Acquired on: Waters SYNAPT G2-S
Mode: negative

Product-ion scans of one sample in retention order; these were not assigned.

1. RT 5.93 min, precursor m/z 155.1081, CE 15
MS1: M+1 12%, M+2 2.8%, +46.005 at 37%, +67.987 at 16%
128.841 (10000)

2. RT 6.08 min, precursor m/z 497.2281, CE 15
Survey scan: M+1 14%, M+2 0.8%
132.037 (3450) 154.998 (2942) 176.100 (3755) 197.068 (8320) 212.140 (3044) 223.091 (3247) 225.895 (2435) 230.993 (3145) 245.971 (2435) 251.123 (2435)
259.130 (4160) 267.065 (3552) 268.045 (2334) 277.101 (3145) 277.160 (4058) 288.156 (6494) 303.217 (2233) 321.126 (2637) 323.096 (2668) 323.102 (2607)
323.190 (2739) 357.442 (7915) 360.140 (2637) 361.243 (2942) 389.178 (2537) 411.754 (2537) 413.214 (5684) 429.191 (6060) 430.278 (3347) 431.224 (4871)
445.280 (2537) 454.060 (2637) 459.228 (2637) 495.221 (8218) 497.223 (10000) 497.235 (7871)

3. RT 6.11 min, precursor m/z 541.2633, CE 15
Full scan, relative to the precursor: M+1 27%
85.028 (122) 85.032 (62) 113.024 (134) 175.025 (89) 277.141 (60) 285.195 (54) 363.215 (77) 404.707 (57) 424.245 (51) 449.252 (58)
475.156 (86) 481.710 (71) 494.243 (76) 510.318 (62) 511.249 (129) 512.407 (52) 523.245 (111) 523.257 (119) 524.253 (109) 541.264 (10000)

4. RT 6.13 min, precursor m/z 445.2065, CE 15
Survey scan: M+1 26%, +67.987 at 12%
84.023 (1666) 87.046 (1666) 89.039 (1505) 100.013 (1827) 101.024 (2795) 113.026 (1820) 141.096 (1451) 142.968 (2903) 151.021 (1451) 157.014 (2957)
173.046 (2415) 174.955 (4355) 177.129 (4517) 181.988 (1882) 183.081 (2312) 184.050 (1505) 188.049 (2258) 201.117 (1827) 201.145 (2820) 206.997 (1666)
213.077 (1613) 223.089 (2527) 257.085 (1610) 269.081 (2043) 269.178 (2957) 271.097 (3708) 271.146 (1827) 271.192 (4839) 272.129 (1827) 273.114 (3708)
273.171 (1559) 328.994 (2688) 386.014 (1774) 389.098 (3118) 400.756 (1774) 445.204 (10000)

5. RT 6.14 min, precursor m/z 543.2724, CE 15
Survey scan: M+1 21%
113.025 (789) 125.026 (708) 155.959 (627) 162.070 (850) 194.098 (566) 217.034 (566) 225.105 (1011) 258.133 (648) 269.105 (688) 271.170 (809)
276.138 (809) 285.129 (850) 287.128 (890) 293.067 (668) 301.042 (668) 305.204 (566) 312.164 (607) 336.161 (627) 337.240 (1477) 351.130 (682)
368.240 (627) 369.142 (789) 369.222 (951) 370.166 (1558) 383.125 (1011) 386.687 (607) 419.227 (708) 436.214 (587) 475.161 (2346) 475.262 (587)
476.160 (870) 481.243 (607) 501.208 (850) 529.260 (607) 530.826 (850) 543.275 (10000)

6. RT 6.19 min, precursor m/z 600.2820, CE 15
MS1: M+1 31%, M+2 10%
96.961 (682) 98.957 (233) 106.039 (80) 133.031 (99) 148.045 (108) 152.072 (159) 161.925 (105) 192.032 (89) 291.069 (112) 304.087 (105)
344.152 (80) 346.166 (108) 350.049 (99) 359.147 (112) 383.152 (124) 419.031 (83) 426.197 (175) 427.136 (108) 427.249 (115) 430.922 (92)
451.939 (182) 464.298 (210) 466.154 (108) 469.132 (92) 469.286 (105) 471.888 (166) 488.201 (112) 498.207 (124) 510.301 (175) 515.277 (102)
517.190 (92) 533.247 (80) 535.283 (102) 543.282 (112) 555.247 (89) 600.282 (10000)

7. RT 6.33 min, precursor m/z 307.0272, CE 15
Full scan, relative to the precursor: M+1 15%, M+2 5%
211.038 (10000) 212.041 (1244) 212.046 (1393) 227.070 (7314) 228.073 (845)

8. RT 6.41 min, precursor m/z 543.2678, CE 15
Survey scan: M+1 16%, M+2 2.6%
85.028 (914) 133.015 (598) 165.054 (720) 177.026 (650) 177.090 (791) 193.169 (668) 211.061 (949) 216.080 (615) 265.031 (545) 276.276 (598)
284.211 (545) 323.251 (650) 330.172 (984) 330.732 (668) 335.220 (557) 350.204 (598) 351.188 (703) 352.100 (1037) 367.208 (844) 368.902 (562)
369.131 (2109) 370.192 (615) 400.089 (1072) 411.198 (668) 441.140 (527) 447.238 (756) 467.194 (914) 477.198 (615) 479.226 (9592) 497.177 (598)
497.279 (1101) 499.290 (545) 500.218 (562) 523.097 (545) 543.261 (10000) 543.272 (3454)

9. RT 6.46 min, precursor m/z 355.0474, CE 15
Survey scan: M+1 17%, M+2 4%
96.961 (1008) 123.044 (850) 123.048 (859) 124.048 (1052) 138.982 (789) 146.034 (2191) 148.042 (920) 149.023 (1644) 150.032 (3901) 151.038 (2585)
152.043 (1256) 160.045 (701) 161.044 (1132) 212.133 (1512) 219.010 (833) 236.076 (745) 254.128 (767) 264.207 (701) 271.098 (789) 272.123 (3674)
272.128 (10000) 273.078 (789) 273.133 (3188) 274.084 (701) 274.130 (1436) 275.090 (8472) 276.092 (2661) 276.099 (991) 277.150 (789) 308.158 (789)
309.172 (789) 310.203 (986) 319.153 (723) 337.243 (723) 339.205 (701) 355.048 (2257)

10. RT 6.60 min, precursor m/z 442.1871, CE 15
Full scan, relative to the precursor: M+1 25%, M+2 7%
79.957 (218) 96.960 (89) 106.980 (98) 124.007 (200) 162.068 (240) 177.091 (117) 192.031 (240) 193.038 (110) 260.095 (163) 262.113 (196)
264.090 (1997) 265.095 (331) 333.203 (91) 424.178 (1112) 425.180 (247) 426.170 (106) 442.188 (10000)

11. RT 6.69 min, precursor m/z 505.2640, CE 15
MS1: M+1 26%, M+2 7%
85.027 (361) 95.016 (353) 107.051 (526) 113.022 (343) 113.026 (1165) 135.046 (1483) 137.097 (738) 166.967 (620) 171.103 (322) 175.027 (436)
199.134 (589) 201.115 (1279) 211.133 (730) 255.209 (338) 257.191 (432) 287.206 (369) 293.218 (534) 311.225 (793) 313.183 (628) 314.092 (463)
329.118 (1458) 329.233 (3140) 330.117 (479) 330.239 (1068) 331.191 (7324) 332.196 (1531) 333.206 (1311) 369.159 (314) 381.120 (314) 415.070 (455)
423.203 (361) 437.178 (392) 461.217 (392) 461.292 (377) 463.232 (306) 505.264 (10000)

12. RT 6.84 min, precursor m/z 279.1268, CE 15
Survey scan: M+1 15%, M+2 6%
109.981 (3971) 112.040 (3234) 119.052 (2794) 124.008 (2794) 145.175 (4117) 146.020 (2206) 162.057 (2206) 165.128 (2206) 170.156 (3971) 171.085 (2934)
181.090 (3529) 188.049 (2500) 193.030 (3374) 193.121 (4253) 196.905 (5000) 197.062 (5737) 198.001 (2500) 199.042 (4411) 203.071 (4266) 206.048 (4266)
214.910 (5883) 219.141 (3529) 222.087 (10000) 236.174 (2206) 237.108 (2353) 238.011 (7206) 252.081 (5294) 263.132 (3971) 265.047 (3823) 279.126 (8823)

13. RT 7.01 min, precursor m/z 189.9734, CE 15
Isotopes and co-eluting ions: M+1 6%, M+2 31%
67.018 (1044) 82.972 (392) 85.937 (2114) 117.843 (470) 121.047 (392) 126.011 (2230) 126.015 (1202) 126.997 (417) 127.014 (1592) 128.004 (339)
128.008 (2150) 129.010 (468) 139.019 (444) 159.027 (548) 189.972 (10000)

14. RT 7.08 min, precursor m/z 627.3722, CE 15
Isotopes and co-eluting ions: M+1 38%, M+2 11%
85.031 (186) 113.024 (77) 155.088 (69) 175.024 (106) 265.160 (58) 271.078 (58) 321.184 (60) 343.261 (52) 345.246 (81) 370.930 (53)
450.045 (60) 450.322 (65) 475.245 (62) 487.187 (89) 547.829 (91) 553.696 (106) 582.250 (99) 600.476 (66) 609.367 (52) 627.372 (10000)

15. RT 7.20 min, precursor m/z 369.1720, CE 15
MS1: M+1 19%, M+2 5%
96.960 (1221) 369.172 (10000)

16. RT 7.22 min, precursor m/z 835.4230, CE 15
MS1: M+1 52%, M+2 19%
113.025 (643) 174.949 (442) 219.176 (704) 267.121 (543) 299.173 (462) 321.163 (442) 323.260 (523) 361.195 (844) 369.171 (10000) 370.173 (4424)
371.164 (402) 421.227 (945) 436.146 (744) 445.282 (844) 448.217 (884) 465.145 (603) 467.229 (523) 471.242 (945) 479.098 (583) 493.210 (945)
497.225 (543) 513.298 (523) 533.235 (402) 550.267 (684) 568.193 (402) 620.691 (603) 677.387 (422) 683.338 (905) 700.106 (744) 771.326 (402)
792.328 (1046)

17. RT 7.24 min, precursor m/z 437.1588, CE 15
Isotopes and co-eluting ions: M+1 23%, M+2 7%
71.014 (442) 85.029 (505) 96.958 (903) 102.027 (442) 113.023 (517) 219.172 (539) 231.099 (507) 244.802 (410) 261.144 (550) 275.166 (1346)
285.144 (463) 304.156 (507) 369.171 (10000) 370.171 (757) 370.177 (1821) 371.020 (668) 371.175 (595) 394.263 (442) 395.209 (474)

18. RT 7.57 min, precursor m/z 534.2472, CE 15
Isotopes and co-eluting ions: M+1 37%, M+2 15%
71.013 (530) 85.026 (589) 116.933 (1550) 157.929 (432) 180.889 (569) 182.062 (550) 188.012 (550) 207.065 (412) 232.960 (451) 233.127 (432)
274.149 (432) 288.302 (922) 308.085 (550) 318.099 (726) 327.400 (1375) 333.125 (510) 333.188 (550) 333.923 (471) 352.157 (451) 367.245 (609)
381.226 (412) 382.190 (451) 393.445 (981) 397.225 (471) 398.225 (765) 399.312 (510) 403.169 (491) 447.173 (432) 454.191 (451) 465.247 (550)
467.019 (451) 467.260 (1256) 468.212 (922) 469.278 (2415) 490.939 (412) 534.245 (10000)

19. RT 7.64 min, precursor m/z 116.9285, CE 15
99.924 (10000) 116.931 (4561)

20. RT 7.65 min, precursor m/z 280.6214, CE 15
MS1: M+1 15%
56.929 (2654) 72.966 (3892) 79.958 (4600) 96.959 (10000) 96.962 (8926) 106.980 (3184) 124.005 (2477) 143.895 (3892) 147.910 (4954) 149.910 (2825)
159.050 (3538) 163.075 (3362) 168.104 (2830) 211.074 (7075) 221.002 (4246) 224.209 (2830) 259.999 (7432) 269.091 (3184)

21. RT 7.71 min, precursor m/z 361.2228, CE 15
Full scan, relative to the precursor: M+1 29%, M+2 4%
51.903 (1809) 56.989 (3333) 96.960 (2177) 122.917 (2856) 139.004 (2476) 148.052 (2095) 160.978 (2190) 180.026 (4285) 185.157 (3142) 220.149 (2190)
221.153 (1523) 235.177 (3884) 268.134 (2095) 291.096 (1333) 300.878 (2000) 343.793 (2190) 345.800 (3237) 361.220 (10000)

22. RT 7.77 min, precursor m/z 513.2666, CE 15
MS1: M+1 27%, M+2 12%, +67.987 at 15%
96.018 (9575) 116.931 (4680) 123.055 (6597) 129.019 (7446) 144.921 (4043) 157.086 (4255) 166.061 (7021) 194.909 (7446) 225.099 (7021) 265.826 (4893)
267.197 (6597) 269.132 (3618) 278.183 (4893) 289.216 (6172) 316.873 (10000) 335.260 (4680) 337.233 (3438) 337.243 (5498) 339.276 (4043) 343.807 (8296)
363.027 (7021) 365.141 (4255) 375.095 (5107) 400.001 (3618) 423.146 (6382) 433.309 (5747) 444.948 (5532) 445.247 (5532) 447.985 (8936) 449.762 (6807)
451.338 (3403) 454.289 (5957) 468.233 (9150) 471.109 (4893) 471.127 (3403) 513.274 (6382)

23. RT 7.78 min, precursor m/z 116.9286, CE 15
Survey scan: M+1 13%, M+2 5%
99.925 (7393) 100.136 (5435) 100.927 (10000) 116.928 (2391)

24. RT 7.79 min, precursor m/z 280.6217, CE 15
96.963 (2061) 135.180 (659) 139.089 (459) 143.899 (522) 144.901 (714) 199.061 (769) 223.048 (1126) 224.835 (412) 227.827 (906) 234.111 (467)
251.048 (2500) 252.051 (989) 267.078 (10000) 268.081 (2087)

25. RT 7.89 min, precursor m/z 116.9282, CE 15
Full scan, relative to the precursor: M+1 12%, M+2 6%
99.924 (6777) 99.927 (10000) 100.928 (2256) 116.928 (9102)

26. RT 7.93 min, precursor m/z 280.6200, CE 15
53.041 (10000) 96.960 (5122) 99.925 (5366) 106.982 (1790) 124.009 (4512) 143.108 (1830) 156.059 (5854) 197.078 (3293) 209.195 (4390) 224.074 (2439)
246.193 (4512) 251.046 (9307) 255.049 (3049) 267.071 (3416) 267.082 (8779)

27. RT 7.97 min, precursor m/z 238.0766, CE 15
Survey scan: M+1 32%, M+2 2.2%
96.960 (9463) 98.956 (8037) 116.933 (7144) 150.916 (10000) 181.093 (2678)

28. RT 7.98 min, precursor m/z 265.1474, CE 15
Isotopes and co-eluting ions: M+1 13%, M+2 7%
96.960 (10000) 97.921 (2003) 124.041 (2024) 167.040 (3095) 225.049 (1667) 238.060 (5120) 239.035 (2738) 265.149 (6043)

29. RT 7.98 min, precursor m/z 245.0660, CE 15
86.010 (7354) 99.928 (10000) 116.927 (5000) 200.881 (10000) 226.879 (4119)

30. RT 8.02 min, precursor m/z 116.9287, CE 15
73.636 (2642) 99.925 (10000) 114.871 (2568) 116.928 (7163)

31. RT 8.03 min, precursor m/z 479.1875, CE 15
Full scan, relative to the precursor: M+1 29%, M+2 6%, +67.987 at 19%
71.050 (8169) 102.945 (3000) 104.929 (2666) 125.062 (6499) 131.005 (7666) 162.021 (4167) 167.033 (2666) 235.174 (3167) 237.187 (3999) 264.006 (2500)
267.772 (4666) 290.069 (4333) 302.807 (3667) 319.096 (10000) 319.278 (7168) 352.744 (3833) 353.140 (2500) 370.142 (3000) 374.144 (7168) 397.216 (5166)
411.203 (3000) 411.239 (2834) 417.303 (3167) 421.510 (3501) 442.967 (5332)

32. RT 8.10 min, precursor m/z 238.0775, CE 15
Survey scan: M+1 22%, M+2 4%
76.971 (4587) 95.951 (2118) 96.958 (8472) 97.933 (2588) 132.905 (10000) 148.897 (2705) 149.904 (3530) 150.913 (4353) 161.061 (3882) 238.079 (4470)

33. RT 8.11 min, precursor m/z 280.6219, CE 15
96.962 (5112) 106.978 (5273) 124.003 (4221) 151.113 (3333) 157.088 (3555) 166.992 (6001) 189.903 (7778) 198.897 (4443) 200.048 (3999) 253.050 (4888)
269.085 (10000)

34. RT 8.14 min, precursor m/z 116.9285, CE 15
81.998 (1227) 94.920 (2147) 97.107 (1593) 99.926 (10000) 113.083 (4724) 113.089 (2883)

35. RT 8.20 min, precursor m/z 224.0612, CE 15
50.986 (4814) 59.962 (3147) 96.961 (10000) 111.998 (5557) 112.040 (3518) 116.072 (3518) 131.942 (3147) 137.937 (5186) 138.007 (9629) 141.165 (4814)
165.131 (4075) 175.066 (4075) 185.018 (7964) 199.054 (6479) 200.889 (7036) 209.815 (5742) 212.133 (3518)

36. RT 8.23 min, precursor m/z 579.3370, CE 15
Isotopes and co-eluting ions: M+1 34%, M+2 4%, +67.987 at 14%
59.016 (994) 85.029 (1056) 162.052 (931) 166.922 (2671) 205.084 (1180) 206.897 (4348) 221.065 (2920) 228.845 (931) 239.836 (870) 246.863 (1925)
253.214 (3540) 254.221 (1056) 274.888 (3230) 294.750 (1802) 295.805 (1490) 297.277 (1987) 307.103 (1056) 307.762 (870) 352.009 (994) 363.964 (1366)
382.761 (1490) 386.712 (1118) 386.807 (10000) 408.762 (1615) 411.177 (994) 429.219 (931) 431.040 (1118) 445.006 (931) 468.982 (1305) 498.285 (1615)
499.296 (1740) 511.286 (2236) 513.121 (1242) 579.336 (8013)

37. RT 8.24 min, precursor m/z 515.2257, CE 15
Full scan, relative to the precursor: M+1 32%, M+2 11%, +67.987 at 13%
87.009 (8569) 164.993 (3877) 198.868 (3062) 201.854 (3877) 232.834 (4695) 245.041 (10000) 260.874 (3877) 265.804 (3877) 270.861 (3062) 277.036 (3469)
315.904 (4082) 391.276 (3469) 401.840 (3469) 407.091 (6123) 447.128 (5308) 447.232 (3674) 448.233 (3062) 471.967 (5713) 473.067 (4490)

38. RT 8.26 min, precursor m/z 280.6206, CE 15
79.959 (3076) 96.960 (10000) 97.930 (2179) 107.010 (1794) 124.885 (1794) 135.034 (2949) 149.990 (2563) 159.889 (1923) 187.838 (2435) 235.134 (2051)

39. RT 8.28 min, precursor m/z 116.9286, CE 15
64.016 (2942) 71.945 (1261) 99.926 (10000) 100.927 (2347) 104.023 (3445)

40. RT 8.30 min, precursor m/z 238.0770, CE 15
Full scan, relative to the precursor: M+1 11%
76.971 (2278) 122.972 (2178) 132.900 (2178) 148.896 (1584) 149.912 (4556) 150.915 (10000) 181.160 (3665) 193.836 (2476)
